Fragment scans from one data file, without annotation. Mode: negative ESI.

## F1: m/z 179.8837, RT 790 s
picco 59.017: 999
picco 99.916: 329
picco 115.913: 329

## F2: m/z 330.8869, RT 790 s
picco 96.956: 999
picco 59.013: 266
picco 222.984: 133
picco 59.009: 65
picco 129.012: 65
picco 138.984: 65
picco 222.978: 65
picco 232.865: 65
picco 65.994: 57
picco 87.005: 57
picco 104.015: 57
picco 152.918: 57
picco 162.050: 57
picco 188.970: 57
picco 198.997: 57
picco 250.947: 57
picco 294.940: 57

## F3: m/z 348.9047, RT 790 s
picco 96.959: 999
picco 174.940: 540
picco 79.959: 27
picco 156.896: 27
picco 156.923: 27

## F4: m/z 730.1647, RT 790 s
picco 96.959: 999
picco 730.164: 181

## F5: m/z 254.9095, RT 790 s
picco 96.956: 999
picco 174.936: 455
picco 156.919: 343
picco 98.950: 108
picco 80.913: 72
picco 236.873: 72
picco 59.013: 35
picco 94.984: 35
picco 236.862: 35
picco 133.019: 31

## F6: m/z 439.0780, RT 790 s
picco 96.960: 999
picco 265.146: 93
picco 88.991: 46
picco 402.818: 46
picco 192.968: 40
picco 254.041: 40
picco 357.101: 40

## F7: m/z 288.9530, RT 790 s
picco 96.957: 999
picco 198.957: 494
picco 120.971: 275
picco 79.954: 69
picco 180.939: 69
picco 192.952: 69
picco 88.982: 34
picco 114.978: 34

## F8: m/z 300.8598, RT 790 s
picco 96.961: 999
picco 260.862: 999
picco 158.934: 671
picco 218.882: 329
picco 87.044: 287
picco 127.042: 287
picco 154.968: 287
picco 200.945: 287
picco 273.296: 287

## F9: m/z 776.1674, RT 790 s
picco 96.957: 999
picco 731.147: 595
picco 79.957: 24
picco 728.880: 24
picco 341.775: 21

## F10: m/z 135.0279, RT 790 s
picco 95.954: 999
picco 76.963: 489
picco 65.012: 428
picco 93.033: 428

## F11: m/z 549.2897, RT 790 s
picco 96.958: 999
picco 383.126: 165
picco 79.959: 111
picco 161.046: 111
picco 179.048: 54
picco 61.988: 48
picco 149.050: 48
picco 365.007: 48

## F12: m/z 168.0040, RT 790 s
picco 78.957: 999
picco 96.968: 95

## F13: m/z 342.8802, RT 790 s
picco 283.264: 999
picco 260.872: 202
picco 59.009: 81
picco 140.008: 81
picco 178.945: 40
picco 61.986: 35
picco 80.964: 35
picco 131.035: 35
picco 202.930: 35
picco 230.012: 35
picco 246.985: 35
picco 280.870: 35

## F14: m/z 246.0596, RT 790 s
picco 59.008: 999
picco 78.953: 999
picco 95.025: 999
picco 112.037: 999
picco 101.022: 874

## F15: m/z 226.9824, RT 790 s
picco 129.015: 999
picco 59.010: 744
picco 96.957: 744
picco 68.995: 245
picco 85.024: 245
picco 96.953: 245
picco 101.023: 245
picco 129.010: 245
picco 147.026: 245
picco 44.995: 214
picco 107.046: 214
picco 196.900: 214

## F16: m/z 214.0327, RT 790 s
picco 98.058: 999
picco 59.015: 428

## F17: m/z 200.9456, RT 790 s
picco 59.013: 999
picco 61.986: 61
picco 118.937: 61
picco 156.996: 61
picco 56.997: 54
picco 73.031: 54
picco 127.039: 54

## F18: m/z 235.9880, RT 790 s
picco 61.987: 999

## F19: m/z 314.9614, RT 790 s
picco 96.957: 999
picco 255.232: 930
picco 234.866: 512
picco 198.953: 280
picco 242.865: 276
picco 224.856: 131
picco 216.852: 128
picco 224.871: 122
picco 115.002: 44
picco 162.888: 44
picco 271.041: 44
picco 59.005: 22
picco 156.901: 22
picco 232.911: 22
picco 269.143: 22
picco 300.043: 22

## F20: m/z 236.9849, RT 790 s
picco 96.957: 999
picco 43.000: 557
picco 120.977: 447
picco 61.989: 333
picco 116.927: 333
picco 156.918: 333
picco 218.849: 333
picco 138.990: 224
picco 61.982: 110
picco 76.965: 110
picco 79.955: 110
picco 178.087: 110
picco 112.964: 96
picco 152.912: 96
picco 163.010: 96

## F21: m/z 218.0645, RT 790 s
picco 61.986: 999
picco 85.027: 489
picco 102.055: 489
picco 99.045: 428
picco 116.924: 428

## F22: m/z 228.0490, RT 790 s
picco 41.996: 999
picco 112.037: 999
picco 106.070: 874

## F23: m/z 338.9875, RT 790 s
picco 96.956: 999
picco 59.016: 525
picco 78.958: 211
picco 96.953: 211
picco 222.010: 211
picco 276.888: 211
picco 59.023: 103
picco 72.997: 103
picco 158.924: 103
picco 178.885: 103
picco 241.016: 103
picco 108.024: 90
picco 216.916: 90
picco 237.159: 90
picco 303.805: 90

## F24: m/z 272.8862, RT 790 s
picco 96.957: 999
picco 98.951: 377
picco 174.930: 220
picco 116.924: 97
picco 156.918: 95
picco 79.954: 69

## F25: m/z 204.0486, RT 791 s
picco 61.984: 999
picco 85.028: 999

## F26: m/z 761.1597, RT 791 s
picco 96.956: 999
picco 761.156: 314
picco 79.952: 34

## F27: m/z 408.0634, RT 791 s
picco 154.046: 999
picco 96.953: 310
picco 61.985: 152
picco 96.950: 152
picco 72.989: 133
picco 143.988: 133
picco 240.868: 133
picco 252.922: 133

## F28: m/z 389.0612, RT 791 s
picco 59.011: 999
picco 224.901: 98
picco 141.009: 48
picco 224.897: 48
picco 286.028: 42
picco 355.030: 42

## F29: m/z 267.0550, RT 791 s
picco 59.010: 999
picco 79.950: 329
picco 204.908: 329
picco 223.055: 329
picco 43.015: 287
picco 72.990: 287
picco 129.025: 287

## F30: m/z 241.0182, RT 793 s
picco 222.850: 999
picco 78.958: 916
picco 162.890: 549
picco 118.938: 490
picco 96.965: 224
picco 59.015: 150
picco 225.029: 150
picco 114.968: 74
picco 136.941: 64
picco 205.857: 64

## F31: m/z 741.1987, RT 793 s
picco 696.184: 999
picco 61.990: 114
picco 741.197: 57
picco 324.082: 24
picco 573.986: 24
picco 693.972: 24

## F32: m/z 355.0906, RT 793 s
picco 59.013: 999
picco 226.047: 999
picco 61.985: 671
picco 78.956: 671
picco 193.024: 671
picco 235.045: 671
picco 59.008: 329
picco 73.027: 329
picco 113.017: 329
picco 175.024: 329
picco 175.036: 329
picco 235.038: 329
picco 158.932: 287
picco 199.031: 287
picco 221.044: 287
picco 312.094: 287

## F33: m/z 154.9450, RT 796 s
picco 59.012: 999
picco 76.967: 64
picco 136.939: 37

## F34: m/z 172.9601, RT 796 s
picco 136.935: 999
picco 154.945: 131
picco 76.968: 48
picco 76.964: 29

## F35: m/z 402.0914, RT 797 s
picco 61.986: 999
picco 312.989: 38

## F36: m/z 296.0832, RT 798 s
picco 128.029: 999
picco 59.011: 489
picco 59.015: 489
picco 150.010: 489
picco 234.076: 489
picco 113.062: 428
picco 153.995: 428

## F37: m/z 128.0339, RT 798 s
picco 45.993: 999
picco 40.017: 428
picco 58.027: 428

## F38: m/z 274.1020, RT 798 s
picco 145.058: 999
picco 128.032: 850
picco 194.091: 494
picco 127.048: 488
picco 109.039: 198
picco 84.043: 147
picco 96.959: 99
picco 117.927: 99
picco 61.984: 48
picco 194.058: 48

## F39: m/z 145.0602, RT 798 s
picco 56.994: 999
picco 60.994: 321
picco 53.038: 69

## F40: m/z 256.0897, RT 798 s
picco 54.020: 999
picco 138.999: 999
picco 228.148: 999

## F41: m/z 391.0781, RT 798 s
picco 129.017: 999
picco 163.006: 999
picco 59.011: 197
picco 85.024: 197
picco 140.061: 197
picco 153.022: 197
picco 183.068: 197
picco 225.021: 197
picco 227.081: 197
picco 261.057: 197
picco 391.074: 197
picco 118.992: 172
picco 160.018: 172
picco 197.050: 172

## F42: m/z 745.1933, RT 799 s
picco 465.118: 999
picco 451.095: 744
picco 113.023: 500
picco 143.027: 245
picco 161.038: 245
picco 183.017: 245
picco 213.031: 245
picco 289.044: 245
picco 363.099: 245
picco 405.081: 245
picco 423.098: 245
picco 433.125: 245
picco 685.115: 245
picco 174.035: 214
picco 243.051: 214
picco 297.059: 214
picco 344.038: 214
picco 484.861: 214
picco 495.138: 214
picco 713.080: 214

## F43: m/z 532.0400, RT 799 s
picco 368.037: 999
picco 61.986: 671
picco 134.037: 329
picco 472.000: 329
picco 221.056: 287
picco 343.899: 287
picco 389.876: 287
picco 513.947: 287

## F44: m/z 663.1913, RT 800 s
picco 161.040: 999
picco 179.051: 482
picco 101.022: 214
picco 383.116: 214
picco 143.030: 161
picco 263.081: 92
picco 341.096: 92
picco 281.076: 74
picco 73.025: 55
picco 221.058: 55
picco 425.118: 55
picco 83.014: 37
picco 87.010: 37
picco 97.022: 37
picco 113.023: 37
picco 119.030: 37
picco 663.197: 37

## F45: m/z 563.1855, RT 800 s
picco 161.043: 999
picco 179.055: 274
picco 503.156: 274
picco 101.020: 164
picco 179.047: 164
picco 323.095: 110
picco 383.125: 110
picco 503.143: 110
picco 89.023: 54
picco 263.062: 54
picco 341.103: 54
picco 131.031: 47
picco 275.093: 47
picco 375.009: 47

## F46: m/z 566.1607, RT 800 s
picco 61.988: 999
picco 179.055: 34

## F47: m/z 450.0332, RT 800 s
picco 134.045: 999
picco 210.998: 999
picco 61.984: 489
picco 242.957: 489
picco 413.997: 489
picco 80.963: 428
picco 167.991: 428
picco 225.004: 428
picco 346.045: 428

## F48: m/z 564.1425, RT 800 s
picco 61.986: 999
picco 504.167: 152
picco 59.012: 76
picco 180.053: 76
picco 161.042: 37
picco 221.059: 37
picco 346.058: 37
picco 503.156: 37
picco 149.042: 33
picco 254.077: 33
picco 282.086: 33
picco 380.854: 33
picco 527.816: 33

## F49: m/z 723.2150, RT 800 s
picco 161.044: 999
picco 341.109: 284
picco 179.053: 263
picco 425.127: 168
picco 281.085: 126
picco 383.122: 90
picco 425.109: 61
picco 101.022: 49
picco 503.150: 49
picco 89.023: 36
picco 221.067: 36
picco 263.074: 36
picco 443.136: 36
picco 143.031: 24

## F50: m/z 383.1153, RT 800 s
picco 59.011: 999
picco 89.023: 744
picco 113.020: 500
picco 59.009: 245
picco 101.023: 245
picco 101.025: 245
picco 71.009: 214
picco 204.916: 214

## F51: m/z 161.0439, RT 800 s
picco 60.991: 999
picco 73.029: 999
picco 44.998: 489
picco 72.964: 489
picco 143.891: 489
picco 87.013: 428

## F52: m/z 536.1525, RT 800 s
picco 61.984: 999
picco 344.340: 245
picco 457.888: 245
picco 517.791: 245
picco 419.999: 214

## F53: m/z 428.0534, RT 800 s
picco 78.953: 999
picco 346.050: 466
picco 134.045: 197
picco 145.058: 65
picco 346.037: 65
picco 101.023: 57
picco 192.989: 57
picco 247.754: 57
picco 402.251: 57

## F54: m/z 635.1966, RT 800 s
picco 161.038: 999
picco 425.115: 489
picco 119.029: 428
picco 407.097: 428
picco 456.931: 428

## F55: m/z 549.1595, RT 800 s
picco 161.043: 999
picco 143.029: 386
picco 97.023: 259
picco 383.130: 259
picco 44.997: 127
picco 97.030: 127
picco 263.076: 127
picco 383.105: 127
picco 425.095: 127
picco 78.957: 111
picco 200.959: 111
picco 241.232: 111
picco 516.894: 111

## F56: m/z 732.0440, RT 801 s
picco 650.035: 999
picco 672.013: 999
picco 607.034: 500
picco 635.997: 245
picco 384.010: 214
picco 451.090: 214
picco 523.859: 214
picco 589.029: 214
picco 625.869: 214
picco 644.400: 214
picco 657.771: 214
picco 713.740: 214

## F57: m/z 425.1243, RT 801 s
picco 61.989: 999
picco 101.020: 489
picco 143.031: 489
picco 161.044: 489
picco 214.913: 428
picco 264.927: 428

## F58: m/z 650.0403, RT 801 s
picco 650.036: 999
picco 535.006: 671
picco 607.010: 671
picco 262.899: 329
picco 328.260: 329
picco 383.125: 329
picco 220.894: 287
picco 373.291: 287
picco 471.955: 287
picco 569.823: 287

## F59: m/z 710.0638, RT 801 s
picco 650.039: 999
picco 607.020: 194
picco 161.033: 95
picco 516.974: 95
picco 534.950: 95
picco 631.892: 95
picco 631.934: 95
picco 178.040: 83
picco 286.044: 83
picco 331.905: 83
picco 348.041: 83
picco 369.075: 83
picco 443.053: 83
picco 599.958: 83
picco 674.018: 83

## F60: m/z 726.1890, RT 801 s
picco 61.986: 999
picco 726.190: 558
picco 161.040: 82
picco 341.104: 35

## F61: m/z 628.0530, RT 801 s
picco 628.047: 999
picco 585.035: 121
picco 401.987: 107
picco 444.017: 64
picco 495.010: 64
picco 513.029: 43
picco 424.968: 21
picco 443.996: 21
picco 585.025: 21
picco 507.872: 18

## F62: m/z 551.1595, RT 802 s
picco 61.989: 999
picco 506.128: 157
picco 383.114: 105
picco 532.940: 52
picco 113.017: 45
picco 311.099: 45
picco 368.043: 45
picco 476.890: 45

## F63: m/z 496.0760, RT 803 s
picco 300.043: 999
picco 61.987: 598
picco 380.012: 401
picco 479.040: 401
picco 282.022: 197
picco 376.105: 197
picco 134.048: 172
picco 354.011: 172
picco 431.920: 172
picco 468.104: 172
